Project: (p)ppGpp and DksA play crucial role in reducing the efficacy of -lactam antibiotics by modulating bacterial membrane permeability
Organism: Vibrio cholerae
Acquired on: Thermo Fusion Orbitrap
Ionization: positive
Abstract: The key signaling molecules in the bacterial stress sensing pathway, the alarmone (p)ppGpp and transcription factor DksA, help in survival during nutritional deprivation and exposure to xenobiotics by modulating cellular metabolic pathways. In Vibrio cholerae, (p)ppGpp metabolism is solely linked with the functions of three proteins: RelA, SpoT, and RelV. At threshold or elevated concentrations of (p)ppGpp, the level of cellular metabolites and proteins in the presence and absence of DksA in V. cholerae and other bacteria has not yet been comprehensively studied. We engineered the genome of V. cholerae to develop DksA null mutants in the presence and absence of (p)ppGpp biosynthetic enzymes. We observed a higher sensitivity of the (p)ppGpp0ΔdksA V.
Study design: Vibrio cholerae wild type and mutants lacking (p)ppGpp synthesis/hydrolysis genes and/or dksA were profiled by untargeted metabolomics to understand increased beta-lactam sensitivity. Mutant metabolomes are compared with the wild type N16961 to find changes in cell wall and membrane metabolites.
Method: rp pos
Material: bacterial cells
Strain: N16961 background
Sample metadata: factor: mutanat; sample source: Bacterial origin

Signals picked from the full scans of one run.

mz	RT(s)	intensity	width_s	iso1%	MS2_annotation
217.0319	54	8.3e4	9	-
157.0108	56	2.6e5	11	5
322.9928	56	6.8e4	53	-	C6H13O11P2+
341.0034	56	5.9e4	55	-	C6H15O12P2+
218.9813	58	5.5e4	11	-
189.0734	59	1.7e5	11	8
101.0034	63	4.6e5	11	3
157.0352	63	1.7e5	9	-	C4H13O2S2+
179.0172	63	6.2e4	9	-	C4H12NaO2S2+
79.0214	65	2.9e6	9	2
231.6134	65	2.8e5	7	19
277.1031	65	2.0e5	18	11
462.2196	65	1.9e5	9	19
247.1289	66	3.3e5	11	11
118.0864	68	8.0e5	11	7
484.1168	68	5.4e4	9	14
242.5620	68	5.1e4	9	15
152.0568	70	1.3e6	9	6	C5H6N5O+
325.0881	70	2.1e5	7	10
72.0810	70	1.9e5	9	5
303.1061	70	1.5e5	7	-	C10H11N10O2+
395.1424	70	5.7e4	7	-
244.0928	70	5.4e4	12	-
174.0387	72	3.1e5	9	5
396.1127	72	1.4e5	7	-
148.0969	72	5.5e4	11	-	C6H14NO3+
190.0126	72	5.2e4	9	-
113.0347	73	9.0e5	9	5	C4H5N2O2+
348.0704	73	2.6e5	16	10
245.0632	75	4.0e5	9	8
249.1081	75	1.5e5	16	10
261.0371	75	5.5e4	7	-
231.0976	77	7.6e4	16	13	C9H15N2O5+
308.0911	79	3.4e5	14	11
124.0394	82	6.6e6	9	6	C6H6NO2+
150.0585	84	8.1e5	11	6	Methionine, C5H11NO2S [M+H]+
139.0503	84	1.2e5	14	8	C6H7N2O2+
133.0319	84	1.0e5	11	6	C5H9O2S+
245.0632	95	1.9e5	9	10
215.0162	97	5.8e4	11	-
137.0459	102	3.4e6	11	5
295.0664	102	5.7e5	11	10
273.0844	102	5.7e5	11	10	C10H9N8O2+
159.0278	102	3.1e5	12	6
130.0500	109	1.4e5	12	-
245.1132	116	8.1e4	18	14	C10H17N2O5+
137.1327	120	5.5e5	112	-
73.0650	120	8.9e4	257	-
102.9704	120	8.6e4	168	-
248.0319	120	8.1e4	9	-	Pyridoxal 5'-phosphate, C8H10NO6P [M+H]+
202.1802	128	1.7e5	18	14	4-Hydroxy-1-(2-hydroxyethyl)-2,2,6,6-tetramethylpiperidine, C11H23NO2 [M+H]+
221.1537	132	4.2e5	110	-	C14H21O2+
139.1118	132	2.3e5	112	-
206.0482	134	1.5e5	12	7	C7H12NO4S+
245.0770	146	5.1e5	12	11
113.0347	146	4.7e5	9	5
489.1464	146	1.2e5	11	19
329.0293	146	7.4e4	14	13
267.0589	148	5.2e5	14	10
511.1286	148	1.4e5	11	17
124.0394	157	5.9e4	35	-	C6H6NO2+
136.0758	159	5.4e4	11	12	C8H10NO+
182.0814	160	8.9e5	11	11	Tyrosine, C9H11NO3 [M+H]+
165.0547	160	8.9e4	11	11
132.1021	166	9.0e5	11	8
86.0966	166	2.0e5	11	6
221.1537	169	4.4e5	110	-	C14H21O2+
176.0376	171	8.0e4	11	6	C6H10NO3S+
148.9758	176	5.0e4	106	-
259.0925	178	1.6e5	14	12
132.1020	180	2.3e6	9	7	C6H14NO2+
86.0966	180	4.1e5	9	5
307.0833	189	3.5e5	21	23
613.1594	189	7.9e4	21	23
372.1000	190	2.4e5	218	-
371.1015	192	1.1e6	218	-
373.0981	192	1.9e5	218	5
153.1275	203	4.8e5	287	-
138.1359	203	7.8e4	491	-
234.2428	203	5.9e4	151	-	C13H32NO2+
215.1391	205	5.3e4	9	-
152.0568	206	3.1e5	9	5	C5H6N5O+
284.0990	206	2.9e5	9	11	C10H14N5O5+
124.0394	208	5.9e4	319	-	C6H6NO2+
137.1327	213	5.9e5	410	-
445.1203	215	8.7e5	427	28
81.0700	215	1.7e5	401	-
239.1982	217	4.0e5	128	16
268.1042	222	2.6e6	7	12
169.0472	224	6.5e4	7	-
380.1123	224	5.7e4	7	-
261.1445	229	1.1e5	7	-
194.1176	229	1.0e5	30	12
537.1692	233	6.5e6	5	21
430.1569	233	6.6e4	7	17
307.0440	233	5.9e4	12	-
353.0405	233	5.5e4	7	-
284.0991	235	1.5e7	7	11	C10H14N5O5+
137.0459	235	7.6e6	7	5
269.0882	235	7.5e6	7	11
552.1800	235	4.3e6	7	22
152.0568	235	2.4e6	7	5
567.1906	235	6.3e5	7	20
285.0961	235	2.2e5	7	-
270.0855	235	1.0e5	7	-
247.1289	236	5.6e5	7	-	Val-Glu, C10H18N2O5 [M+H]+
291.0700	238	5.1e5	12	-
306.0809	238	1.3e5	11	14
375.1147	242	1.3e5	5	-
268.1041	244	3.4e5	7	-	2'-Deoxyguanosine, C10H13N5O4 [M+H]+
290.0860	244	8.3e4	5	-
137.0460	245	5.1e5	7	-
275.0751	247	2.9e5	7	-
363.1875	247	7.5e4	5	-
253.0932	247	7.4e4	7	-
664.2310	249	8.9e4	7	27
290.1711	252	3.7e5	9	-
263.0697	254	5.5e5	7	10	C9H15N2O5S+
163.9767	254	1.1e5	298	-
356.1201	254	8.3e4	16	13	C13H18N5O7+
246.0972	256	6.9e4	5	-
268.0792	256	5.4e4	5	-
590.6704	256	5.2e4	11	42
217.1547	258	1.1e5	7	-	C10H21N2O3+
808.3571	260	1.4e5	7	-
404.6823	260	9.6e4	7	38
244.1115	260	5.0e4	7	-
597.6783	261	8.3e5	7	48
608.6694	261	2.8e5	7	41
619.6605	261	9.2e4	7	47
616.6517	261	6.7e4	7	71
609.6574	261	5.3e4	7	49
624.1338	261	5.2e4	7	103
573.1906	263	1.9e6	5	26
360.0602	263	5.5e4	7	-
276.1080	265	1.9e6	7	13	C11H18NO7+
298.0899	265	1.1e6	7	12	C11H17NNaO7+
737.3200	265	1.1e5	7	36
314.0637	265	7.3e4	7	-
437.1767	265	6.9e4	7	-
321.1657	265	6.1e4	7	-
166.0863	270	5.7e6	5	9	C9H12NO2+
120.0810	270	8.2e5	5	-	C8H10N+
188.0682	270	6.9e4	5	-
479.1872	272	8.8e4	5	-
298.1146	274	1.7e5	7	-
808.3570	275	3.4e5	7	36
404.6823	275	1.7e5	7	31
288.1918	275	1.6e5	5	13	C13H26N3O4+
367.6407	275	9.0e4	9	-
318.2024	277	6.2e4	7	-	C14H28N3O5+
525.1828	279	1.3e5	7	-
219.1339	283	9.3e4	5	-
261.1446	288	4.4e5	9	12	C11H21N2O5+
255.0588	291	2.1e5	20	9	C8H12N2NaO6+
618.3095	291	1.2e5	7	-
260.1605	291	9.9e4	7	-	C11H22N3O4+
233.0768	291	8.4e4	18	10
302.1963	293	4.7e5	5	16
220.1180	295	3.1e5	7	-	pantothenic acid, C9H17NO5 [M+H]+
242.0999	295	1.7e5	5	-
229.1547	295	7.4e4	5	-
203.1390	295	6.3e4	7	-
497.1161	297	8.6e4	5	42
169.0496	297	6.5e4	5	-
243.1830	300	2.5e5	5	27
233.1496	300	2.1e5	7	-
376.6824	302	1.3e5	7	29
261.1445	302	7.8e4	7	-
326.1097	306	2.6e6	7	13
348.0915	306	3.8e5	7	14
152.0567	306	9.8e4	7	-
360.2130	306	5.8e4	5	-	C16H30N3O6+
401.7372	309	6.4e4	5	32
311.0987	311	6.3e5	7	-	C12H15N4O6+
137.0458	311	5.6e4	9	-
231.1703	313	1.9e5	7	-
229.1547	314	2.1e5	9	12
730.2428	316	2.0e5	7	36
487.2876	316	1.6e5	5	-	C21H39N6O7+
365.6251	316	1.4e5	5	32
302.2075	318	8.2e4	5	16
445.2532	320	7.0e4	7	50
487.7615	320	6.1e4	7	-
293.1909	329	6.8e4	7	-
298.0970	331	7.5e5	7	-	5'-methylthioadenosine, C11H15N5O3S [M+H]+
205.0973	331	6.9e5	5	12	Tryptophan, C11H12N2O2 [M+H]+
188.0706	331	2.3e5	5	-
231.1703	331	2.0e5	7	11	ValylIsoleucine, C11H22N2O3 [M+H]+
549.0781	331	1.1e5	7	33
728.2271	331	1.1e5	9	34
473.2538	332	2.4e5	5	42
227.1754	332	6.5e4	7	-	C12H23N2O2+
296.1356	338	1.1e6	7	-
820.8492	338	7.2e4	11	86
174.0220	341	7.0e4	12	-
396.5441	343	6.2e4	7	24
383.1944	343	5.2e4	5	-
316.2118	348	1.1e5	5	-	C16H30NO5+
371.2167	350	2.0e5	9	-
371.5513	350	6.4e4	9	-
231.1704	352	4.9e5	7	-	C11H23N2O3+
185.0808	359	5.4e4	12	14	C9H13O4+
591.2986	361	8.4e4	5	-
207.0628	361	5.0e4	16	8	C9H12NaO4+
316.2232	364	1.3e5	5	-	C15H30N3O4+
786.1645	364	8.3e4	7	-
185.0808	364	7.2e4	9	-	C9H13O4+
346.1973	366	3.4e5	7	15
149.0026	375	1.3e5	273	-
245.1860	382	6.7e4	7	-
450.2166	387	2.4e5	5	45
674.3720	393	5.6e4	7	-
457.1120	396	3.2e5	7	-	flavin mononucleotide, C17H21N4O9P [M+H]+
452.2300	396	9.8e4	7	75
479.0939	396	7.3e4	7	-
125.0390	398	5.6e4	238	-
414.8970	403	5.2e4	7	61
245.1861	405	5.2e5	7	13
541.2799	405	2.2e5	5	53
745.3860	409	7.9e4	7	-
445.5738	419	7.1e4	7	71
238.0993	419	6.3e4	7	-	C13H16ClNO [M+H]+
474.5845	421	1.3e5	7	76
563.2728	423	8.9e4	7	87
533.7256	423	5.4e4	5	-
809.9071	425	5.3e4	5	81
340.2595	428	1.4e5	7	16
362.2415	428	1.1e5	5	-
501.2526	428	9.0e4	5	-
332.2180	428	7.9e4	9	-
507.6072	430	1.6e5	7	75
360.2129	432	3.6e5	9	19	C16H30N3O6+
573.7932	432	8.2e4	5	57
609.3117	432	5.8e4	5	57
443.7660	433	8.8e4	7	38
236.6783	433	5.8e4	7	22
432.2805	435	5.4e4	7	-	C18H42NO10+
279.1704	437	7.2e4	7	15
590.2677	441	2.6e5	5	61
606.8003	441	7.7e4	5	61
601.2591	441	6.1e4	5	65
680.8468	441	5.1e4	7	66
239.0890	448	2.3e5	7	-
217.1071	448	1.1e5	9	-
476.3067	449	5.3e4	7	-
87.0806	451	1.1e5	131	8	C5H11O+
241.0683	453	1.8e5	7	-
236.1129	455	5.9e4	7	-
159.0652	455	5.6e4	7	-
182.1903	460	6.1e4	7	-
614.8143	465	1.0e5	5	58
111.0806	469	1.3e5	20	8	C7H11O+
199.0941	471	1.2e5	11	11
344.2544	472	6.1e4	9	-
674.8591	472	5.4e4	7	60
116.9860	474	2.9e5	217	-
175.0358	474	5.6e4	16	-	C6H11N2S2+
630.3823	474	5.6e4	5	-
630.9832	476	8.5e4	5	96
655.6729	478	7.0e4	5	-
694.3755	480	8.4e4	5	61
347.2041	483	9.6e4	11	15
487.2190	485	1.5e6	7	25	C24H31N4O7+
321.1310	487	5.8e5	7	16
299.1490	487	1.3e5	7	-	C15H23O6+
288.2533	487	7.2e4	12	17
165.0758	487	5.5e4	11	-
149.0961	487	5.3e4	9	-
218.2116	488	1.2e6	7	12
262.2377	492	1.8e5	7	-	C14H32NO3+
142.1227	492	6.7e4	20	-
185.1149	496	1.1e6	7	10
163.1330	496	4.8e5	9	9
103.0755	496	9.6e4	117	-
107.0704	496	7.8e4	9	-
89.0598	496	5.3e4	9	-
223.1304	497	1.1e5	11	11
211.0941	501	1.4e5	7	-
290.2690	501	6.7e4	16	-	C16H36NO3+
217.0472	506	9.4e4	7	-
729.3961	506	9.1e4	5	66
163.0390	506	5.4e4	7	-
197.0784	508	7.4e4	9	-
288.2533	508	5.6e4	18	-	C16H34NO3+
163.0754	510	6.1e4	7	-
164.9845	511	1.1e5	161	-
405.2460	513	6.6e4	9	16
116.9861	515	3.3e5	51	-
83.0857	515	5.8e4	37	9
132.9583	517	2.6e5	158	3
134.9966	517	1.3e5	291	-
118.9791	517	7.8e4	159	-
150.9689	519	1.1e5	152	-
213.1098	522	7.3e6	7	10
191.1279	522	2.8e6	7	11	C9H19O4+
73.0286	522	5.8e5	7	-
208.1544	522	5.0e5	7	-	C9H22NO4+
423.2354	522	2.4e5	5	-
135.0653	522	1.7e5	7	-
275.0802	522	1.5e5	7	-
229.0837	522	9.8e4	7	-
291.0526	522	9.3e4	7	-
211.1330	524	1.5e6	7	14	C12H19O3+
233.1150	524	1.0e6	7	13	C12H18NaO3+
759.1833	524	1.4e5	12	42
271.0941	526	1.5e5	7	-
249.1123	526	8.2e4	7	-	C14H17O4+
266.1387	526	5.6e4	7	-
257.1359	527	1.0e5	9	-
288.2534	531	7.2e4	12	-	C16H34NO3+
246.2429	533	3.5e6	5	15	C14H32NO2+
237.1097	533	1.1e5	7	-
290.2690	534	4.4e5	11	19
117.0911	534	1.2e5	34	7	C6H13O2+
211.1693	534	5.5e4	12	-
750.1883	536	3.5e5	7	41
227.1253	536	1.2e5	11	-
772.1707	536	1.2e5	7	46
233.1512	536	1.1e5	11	-
207.0992	538	1.4e5	7	-	C10H16NaO3+
202.2165	538	1.2e5	5	-	C12H28NO+
193.1587	538	1.2e5	9	-
185.1172	538	5.8e4	7	-
167.1067	538	5.5e4	14	-
431.1889	538	5.2e4	7	-
335.2541	542	6.8e4	9	21
239.1983	543	7.4e5	293	15
136.0734	545	5.7e4	277	-
283.2244	547	1.9e5	199	-	C15H32NaO3+
233.1512	547	1.3e5	9	14	C13H22NaO2+
245.0786	549	9.1e5	5	13
297.2400	549	3.5e5	213	19	C16H34NaO3+
177.0547	549	2.7e5	5	-
223.0965	549	2.7e5	5	-
193.1587	549	1.8e5	9	15	C13H21O+
149.0234	549	9.3e4	9	-
97.1013	549	5.1e4	21	-
213.1461	550	1.2e5	9	-
268.1544	552	4.6e5	7	-
273.1098	552	3.6e5	7	15
274.2013	552	9.4e4	5	-	C14H28NO4+
191.1067	552	7.5e4	12	-
213.0887	552	5.1e4	12	-
282.2041	554	6.8e5	7	13
162.0761	554	3.5e5	215	-	C6H12NO4+
250.1778	554	2.1e5	7	-
301.1047	554	1.0e5	7	-
228.1959	556	1.0e6	7	13	C13H26NO2+
277.1411	556	7.0e5	7	15	C14H22NaO4+
255.1592	556	6.8e5	7	16	C14H23O4+
272.1857	556	3.0e5	5	-	C14H26NO4+
158.1541	558	7.2e5	7	-	C9H20NO+
180.1359	558	1.9e5	7	-
193.1199	558	1.5e5	7	-	C12H17O2+
247.1304	558	1.4e5	7	-
171.1380	558	1.1e5	7	-
195.1380	558	7.3e4	9	-
409.1623	559	7.3e5	5	-
404.2069	559	6.1e5	5	-	C22H30NO6+
387.1803	559	3.6e5	5	-	C22H27O6+
353.6396	561	3.3e5	7	49
706.2719	561	2.6e5	5	-
274.2742	563	3.3e7	7	-
318.3004	563	4.0e6	5	20
362.3264	563	1.2e5	5	-	C20H44NO4+
179.1066	563	5.1e4	11	-
235.1693	565	8.1e4	7	-
376.2597	566	2.4e7	7	23	C21H34N3O3+
398.2416	566	1.4e7	7	23
393.2862	566	1.1e7	7	23
230.2479	566	2.6e6	5	16
421.3173	566	5.2e5	12	24
537.3282	566	4.4e5	7	26
449.3486	566	3.2e5	9	29
463.3278	566	9.6e4	7	-
482.3242	568	2.7e5	21	27
225.1961	568	5.6e4	5	-
241.1411	570	7.8e5	7	13	C11H22NaO4+
437.1935	570	6.0e5	7	-
432.2381	570	2.9e5	5	-
219.1591	570	2.7e5	7	-	C11H23O4+
416.2148	570	1.1e5	7	-
173.1536	570	5.3e4	5	-
311.1853	572	3.7e5	5	-
251.1278	572	2.9e5	7	-	C14H19O4+
333.1672	572	2.9e5	5	-
273.1097	572	2.6e5	7	-	C14H18NaO4+
415.3168	572	6.6e4	7	-
317.1724	573	4.1e5	7	20
449.1490	573	1.9e5	5	-
583.2552	573	1.6e5	7	38
277.1800	573	1.2e5	7	-
286.3105	573	1.0e5	5	-	C18H40NO+
425.1572	573	5.1e4	7	-
288.2898	575	3.2e5	9	17
295.1905	575	2.2e5	7	-	C17H27O4+
101.0033	575	7.8e4	138	-
217.1223	575	6.7e4	11	-
371.3157	575	6.7e4	23	23
